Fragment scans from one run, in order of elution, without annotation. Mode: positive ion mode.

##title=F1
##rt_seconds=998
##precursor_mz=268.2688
m/z	Intensity
210.967	1000
155.008	567
111.966	132
137.103	122
114.051	109
249.076	109
125.060	98
148.991	98
174.802	97
256.947	82
249.765	69
240.053	63
205.115	62
210.116	60
223.080	58
185.053	58
174.944	51
226.142	51
249.900	47
182.053	44
120.960	41
141.959	37
110.949	34
154.023	33
207.128	31
100.044	31
209.240	30
104.983	30
$$$$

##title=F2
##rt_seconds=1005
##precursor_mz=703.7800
m/z	Intensity
569.272	1000
419.089	727
339.210	449
313.148	357
570.310	310
577.256	297
263.121	289
590.272	226
350.076	209
673.590	209
571.450	206
569.434	205
337.149	195
340.212	192
558.837	188
639.209	165
686.340	164
691.850	158
692.697	158
613.419	157
630.308	147
657.333	144
694.888	143
660.427	141
469.186	140
685.342	131
643.625	124
447.287	123
$$$$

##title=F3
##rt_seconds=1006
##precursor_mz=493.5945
m/z	Intensity
277.211	1000
475.349	925
381.213	674
295.142	659
278.147	370
261.143	286
279.094	251
296.166	244
241.071	234
243.191	207
474.388	189
264.165	178
279.242	169
382.182	153
231.186	125
239.094	122
476.176	118
259.111	109
260.090	105
447.246	94
352.172	93
193.149	85
449.259	83
217.167	81
242.055	77
177.079	76
406.225	72
433.118	71
$$$$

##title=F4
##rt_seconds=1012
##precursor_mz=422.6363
m/z	Intensity
336.198	1000
337.195	349
134.079	129
350.212	113
148.102	85
351.242	68
338.180	44
322.264	34
195.069	25
352.231	24
364.333	23
149.081	21
296.230	21
$$$$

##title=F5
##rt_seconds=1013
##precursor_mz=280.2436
m/z	Intensity
149.036	1000
260.206	946
107.121	862
238.254	719
196.236	682
261.130	585
152.937	564
112.019	549
160.970	547
195.047	511
232.147	493
224.182	432
122.080	427
179.935	422
123.079	404
151.954	403
147.099	396
135.092	369
262.022	366
110.052	358
182.174	346
251.772	330
109.021	315
243.102	297
198.063	256
168.210	256
236.928	252
233.931	244
$$$$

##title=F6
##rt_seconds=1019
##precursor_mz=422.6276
m/z	Intensity
336.234	1000
337.184	324
350.230	127
148.070	124
351.250	102
134.062	58
322.227	44
338.237	34
364.255	32
162.020	25
296.305	25
365.193	24
195.076	24
323.228	21
$$$$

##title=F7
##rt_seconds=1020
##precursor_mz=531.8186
m/z	Intensity
515.458	1000
279.277	625
349.104	280
487.223	180
512.254	176
513.414	166
489.144	148
362.755	141
473.346	135
514.524	130
280.197	115
515.078	110
512.827	100
333.168	97
485.166	90
472.252	89
401.246	86
463.994	79
462.787	77
293.250	73
458.338	72
376.272	71
281.298	71
475.373	71
516.205	70
403.092	68
226.857	66
419.235	65
$$$$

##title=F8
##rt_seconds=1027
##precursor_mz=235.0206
m/z	Intensity
189.065	1000
159.071	969
191.061	634
175.019	606
203.058	580
138.952	508
184.992	437
157.012	422
147.043	396
175.999	293
131.059	260
207.073	247
117.098	202
192.971	182
204.985	168
143.965	153
217.027	146
135.076	146
190.836	137
161.032	134
188.130	118
174.075	106
119.109	99
139.980	92
137.001	86
193.153	85
105.070	83
176.964	78
$$$$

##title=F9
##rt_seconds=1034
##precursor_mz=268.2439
m/z	Intensity
210.967	1000
154.909	380
174.853	165
222.924	137
256.998	104
226.175	97
155.978	93
191.046	87
250.219	70
211.966	58
104.885	52
231.005	48
182.053	46
207.099	44
161.084	42
178.053	40
251.097	39
248.272	39
224.984	39
111.990	37
193.052	37
179.092	36
209.108	33
113.085	32
210.186	31
249.266	30
208.084	28
135.834	27
$$$$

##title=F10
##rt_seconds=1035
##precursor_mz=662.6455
m/z	Intensity
549.209	1000
336.093	651
449.171	319
550.286	256
337.074	216
607.249	138
354.098	131
551.266	131
450.243	107
218.102	64
552.190	54
495.154	53
338.115	44
543.230	42
236.040	41
489.379	39
481.006	33
488.741	28
496.178	27
618.392	25
625.357	24
490.260	23
544.426	23
626.210	23
643.259	22
638.334	22
601.358	21
595.173	21
$$$$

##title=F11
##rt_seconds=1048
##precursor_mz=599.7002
m/z	Intensity
317.132	1000
318.137	171
580.454	136
581.293	93
415.176	54
531.304	49
582.470	32
563.260	27
535.458	26
343.176	25
565.411	24
544.741	23
566.585	23
530.697	23
430.732	22
541.280	22
489.554	21
349.128	21
554.149	20
$$$$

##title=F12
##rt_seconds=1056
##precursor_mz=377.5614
m/z	Intensity
293.144	1000
251.129	401
307.170	272
294.120	229
253.124	226
283.224	156
183.056	136
227.158	136
297.187	124
252.168	89
269.210	88
321.244	80
335.137	80
223.089	74
185.103	72
311.125	70
209.020	67
213.135	61
199.084	59
279.075	57
237.130	52
211.114	49
159.081	48
197.063	47
298.165	46
254.138	45
309.228	37
225.086	37
$$$$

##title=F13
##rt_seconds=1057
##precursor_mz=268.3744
m/z	Intensity
211.005	1000
154.930	632
226.174	178
174.834	114
211.846	94
232.866	83
182.928	76
137.039	75
223.943	75
157.178	74
256.974	67
164.928	64
249.165	57
112.103	53
147.178	49
251.158	49
209.099	48
100.051	48
102.053	47
248.217	47
250.123	44
177.036	44
250.937	44
192.803	40
191.096	36
109.083	35
121.052	32
139.033	31
$$$$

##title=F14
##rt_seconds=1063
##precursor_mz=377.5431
m/z	Intensity
293.167	1000
251.078	459
253.110	256
307.126	255
294.176	247
283.207	221
297.085	208
308.767	174
252.149	155
265.149	139
185.050	119
269.053	113
223.066	103
199.086	99
209.054	97
279.105	93
171.074	92
197.056	91
183.057	88
267.161	85
254.113	83
311.165	82
195.071	75
237.116	74
159.200	72
155.014	68
360.087	65
227.132	64
$$$$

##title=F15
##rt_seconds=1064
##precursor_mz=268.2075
m/z	Intensity
211.007	1000
154.938	580
174.929	199
137.072	173
168.087	99
100.106	89
111.065	85
222.166	76
226.155	74
249.962	70
194.175	62
191.099	62
175.912	55
250.954	54
207.116	53
178.079	46
112.116	43
225.909	41
233.053	41
224.959	38
223.124	37
195.030	36
248.893	34
165.022	34
123.094	33
212.109	33
205.032	32
237.147	31
$$$$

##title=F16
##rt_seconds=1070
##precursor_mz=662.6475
m/z	Intensity
549.212	1000
336.106	816
551.172	386
449.190	289
550.223	277
607.276	223
495.194	168
337.135	117
354.132	97
496.173	92
654.248	80
218.053	79
608.328	65
552.254	61
489.275	60
531.450	58
450.162	53
405.211	51
644.325	49
338.183	46
651.558	44
593.513	43
551.330	41
335.112	39
543.301	38
645.379	37
236.025	32
616.472	31
$$$$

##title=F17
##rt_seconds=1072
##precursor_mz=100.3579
m/z	Intensity
100.551	1000
$$$$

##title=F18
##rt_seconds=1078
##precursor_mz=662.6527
m/z	Intensity
549.216	1000
336.118	938
551.237	595
607.278	538
449.230	370
550.192	333
495.181	260
337.132	236
354.096	136
552.250	134
218.045	124
531.419	116
645.257	81
643.555	78
642.504	76
467.311	67
617.350	66
362.236	62
496.169	59
419.227	51
644.400	50
642.773	48
532.459	48
649.281	46
645.669	42
636.970	42
338.054	41
543.312	40
$$$$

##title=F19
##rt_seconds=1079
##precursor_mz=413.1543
m/z	Intensity
244.921	1000
383.129	930
395.227	867
258.950	822
286.989	752
232.940	628
301.047	585
315.085	543
385.126	536
299.017	506
272.989	450
371.130	437
230.963	424
393.231	388
254.984	342
339.084	314
353.127	278
290.049	250
394.199	229
384.179	228
343.102	227
270.951	226
284.945	221
396.345	220
222.984	212
236.967	208
226.963	205
240.941	203
$$$$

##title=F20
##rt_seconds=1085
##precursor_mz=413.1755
m/z	Intensity
245.032	1000
258.961	973
383.122	836
393.194	803
301.015	785
232.934	766
395.256	641
287.045	620
385.134	584
273.014	578
230.931	500
392.030	495
371.072	416
314.991	415
283.052	400
284.101	365
256.946	350
299.065	343
226.976	333
271.018	315
313.123	309
339.150	297
400.815	293
329.066	286
390.924	271
391.365	271
343.124	256
223.023	248
$$$$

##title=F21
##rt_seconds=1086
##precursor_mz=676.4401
m/z	Intensity
563.258	1000
336.099	789
350.103	499
549.240	417
564.248	361
463.240	345
337.110	203
449.199	131
658.469	121
232.048	112
550.224	103
218.055	99
535.490	96
368.178	94
656.337	90
657.368	89
629.379	81
630.303	78
667.865	68
657.135	65
565.180	63
283.201	60
659.172	60
668.282	60
667.337	59
665.610	59
335.254	58
659.481	58
$$$$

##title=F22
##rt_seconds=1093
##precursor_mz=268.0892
m/z	Intensity
174.893	1000
154.949	723
185.958	686
256.984	505
210.062	473
211.071	435
153.182	321
245.721	308
248.121	282
175.860	269
209.137	268
124.869	263
135.038	261
242.897	252
167.022	251
242.179	243
179.036	229
176.933	223
244.836	223
240.190	212
$$$$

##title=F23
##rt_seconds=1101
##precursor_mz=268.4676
m/z	Intensity
211.063	1000
249.077	628
239.218	469
186.042	465
174.834	426
226.960	355
210.098	317
208.867	298
205.151	269
251.054	269
204.115	243
257.776	226
210.824	204
140.899	201
126.116	200
189.903	188
183.053	188
$$$$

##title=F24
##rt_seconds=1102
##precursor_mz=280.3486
m/z	Intensity
180.055	1000
261.143	711
275.897	493
252.123	481
245.265	468
277.795	460
277.214	432
110.086	413
122.038	323
140.022	296
257.796	288
196.134	280
242.053	279
249.298	267
247.960	267
123.139	256
209.110	255
253.147	248
258.712	243
165.966	241
262.973	241
243.241	239
129.053	238
274.772	230
$$$$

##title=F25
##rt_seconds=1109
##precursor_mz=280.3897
m/z	Intensity
179.955	1000
181.981	787
275.904	701
276.731	578
223.042	460
149.011	432
175.096	394
112.080	376
260.261	345
261.072	344
259.796	321
140.107	318
258.814	303
135.085	281
109.053	276
121.050	260
218.981	247
262.098	246
238.742	240
107.019	237
266.897	226
133.082	218
110.057	216
263.070	214
261.751	210
236.900	209
198.897	209
276.965	209
$$$$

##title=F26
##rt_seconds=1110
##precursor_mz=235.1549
m/z	Intensity
159.059	1000
189.051	866
191.095	694
157.075	653
203.045	616
175.021	568
185.018	498
176.048	464
147.089	284
131.042	283
138.937	272
207.063	262
193.067	220
151.058	192
216.961	188
144.114	182
209.819	148
117.052	143
105.062	136
217.917	125
149.012	117
161.028	107
162.106	92
205.949	84
179.055	83
214.933	77
201.073	72
205.117	71
$$$$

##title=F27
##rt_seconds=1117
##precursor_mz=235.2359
m/z	Intensity
159.038	1000
189.032	743
191.053	624
157.060	608
175.090	561
203.054	536
185.052	385
216.972	348
176.018	308
147.050	284
206.995	283
205.096	177
138.967	171
161.029	169
193.045	157
105.072	144
119.040	120
150.997	111
130.994	105
135.025	97
203.963	95
143.970	82
191.889	77
149.058	70
211.818	68
164.946	68
201.124	64
187.035	61
$$$$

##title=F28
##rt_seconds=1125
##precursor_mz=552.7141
m/z	Intensity
361.812	1000
491.666	228
493.738	196
455.186	185
492.457	171
362.882	162
491.219	151
493.186	140
492.757	132
522.964	126
359.885	112
523.462	107
523.687	100
494.171	92
495.176	92
490.516	90
453.148	86
523.199	81
490.859	76
522.583	67
507.261	59
511.699	58
491.932	56
532.695	54
311.173	53
550.753	52
522.216	50
474.823	49
$$$$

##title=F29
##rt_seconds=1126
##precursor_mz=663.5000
m/z	Intensity
551.281	1000
607.256	958
549.242	558
552.269	419
336.085	347
608.257	326
495.212	268
449.215	161
607.473	139
550.177	121
496.191	103
337.102	101
647.318	89
354.084	84
616.476	72
646.436	67
450.238	66
648.257	52
465.328	47
644.741	46
617.380	44
569.178	43
543.340	42
654.373	41
643.856	41
641.245	40
634.414	39
623.095	38
$$$$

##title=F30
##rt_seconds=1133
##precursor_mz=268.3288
m/z	Intensity
257.004	1000
249.056	768
211.109	644
265.904	590
109.052	551
237.016	528
251.030	450
264.868	445
252.991	410
172.866	394
111.990	391
266.717	365
140.962	351
$$$$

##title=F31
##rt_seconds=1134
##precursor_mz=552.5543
m/z	Intensity
361.851	1000
491.660	367
492.118	268
359.814	199
453.209	190
523.756	176
493.139	174
523.058	172
494.789	155
362.829	154
490.385	151
523.536	149
492.778	120
490.697	120
455.188	118
532.405	115
495.716	112
491.168	106
492.523	104
522.329	98
490.915	91
523.314	84
474.315	80
492.336	78
496.797	77
504.776	74
472.117	74
493.399	73
$$$$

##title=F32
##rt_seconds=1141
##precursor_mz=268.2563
m/z	Intensity
109.049	1000
135.070	845
251.068	729
220.986	711
168.965	514
187.053	508
238.835	489
232.978	488
265.222	481
200.991	466
112.040	465
257.203	457
249.193	456
139.004	453
248.965	445
213.147	401
266.007	345
232.053	343
$$$$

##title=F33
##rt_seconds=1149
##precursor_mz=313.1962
m/z	Intensity
237.140	1000
123.074	829
257.211	609
293.104	529
135.036	397
108.961	382
219.219	354
255.181	327
239.107	308
187.137	233
238.182	225
151.101	184
281.053	170
163.102	167
204.973	157
203.178	151
137.083	141
258.176	140
149.123	134
120.979	124
293.971	114
181.172	113
173.074	112
303.023	107
297.201	107
289.773	99
294.138	94
280.025	88
$$$$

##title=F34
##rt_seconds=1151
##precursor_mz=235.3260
m/z	Intensity
189.067	1000
159.022	984
191.076	896
175.046	665
185.033	579
203.020	549
217.114	468
193.033	338
157.091	295
147.105	285
161.008	273
133.004	266
149.058	240
206.981	229
139.038	226
176.101	221
131.041	203
119.067	198
163.084	192
140.931	138
208.074	134
150.945	133
135.093	123
121.029	119
201.000	114
193.836	109
190.132	108
133.155	102
$$$$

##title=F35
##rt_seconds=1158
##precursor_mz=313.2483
m/z	Intensity
237.120	1000
109.082	938
257.223	495
149.023	486
123.008	479
222.130	371
125.028	332
121.090	304
219.131	303
293.129	251
136.922	237
121.915	237
220.209	226
163.014	205
266.176	200
268.208	199
135.124	198
240.066	193
150.958	189
297.086	186
296.056	164
239.062	157
138.022	156
165.178	153
254.959	153
296.206	151
308.838	146
283.089	131
$$$$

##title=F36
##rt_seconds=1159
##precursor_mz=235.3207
m/z	Intensity
159.115	1000
189.065	981
191.098	735
203.043	645
174.993	479
185.024	430
147.071	344
138.952	284
176.056	276
217.192	265
131.014	256
193.130	224
179.004	222
157.008	216
216.992	214
119.035	189
206.932	174
207.139	143
224.960	142
104.897	140
135.027	125
217.947	114
174.110	112
123.018	110
199.053	105
204.921	102
205.142	99
229.934	96
$$$$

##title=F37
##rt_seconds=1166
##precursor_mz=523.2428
m/z	Intensity
299.206	1000
485.147	417
330.803	355
500.334	281
507.267	269
375.961	266
478.053	236
503.714	220
467.772	214
503.439	199
469.832	193
483.031	181
503.037	180
494.920	179
480.928	171
502.738	166
521.554	163
165.083	159
430.522	158
495.583	155
151.137	155
395.022	151
211.084	151
505.475	147
512.878	142
501.552	137
504.032	136
445.147	123
$$$$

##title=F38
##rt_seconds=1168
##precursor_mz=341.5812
m/z	Intensity
285.253	1000
322.399	855
111.050	854
231.106	778
325.181	570
294.035	551
249.104	549
149.119	533
193.006	409
324.057	395
318.794	379
247.152	351
324.277	346
186.930	337
217.213	335
163.115	330
122.998	320
323.776	318
191.084	309
271.054	309
319.826	307
270.055	287
313.189	281
200.147	281
267.191	274
327.897	274
121.050	263
322.971	260
$$$$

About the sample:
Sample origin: Fungi
MS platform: amaZon X
Study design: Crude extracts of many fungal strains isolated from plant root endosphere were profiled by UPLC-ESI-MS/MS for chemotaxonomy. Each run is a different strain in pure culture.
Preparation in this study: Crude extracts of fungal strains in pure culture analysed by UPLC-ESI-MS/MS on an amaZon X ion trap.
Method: UPLC-ESI-MS/MS, amaZon X
Setting: root endosphere isolate
Material: crude extract of pure fungal culture
Title: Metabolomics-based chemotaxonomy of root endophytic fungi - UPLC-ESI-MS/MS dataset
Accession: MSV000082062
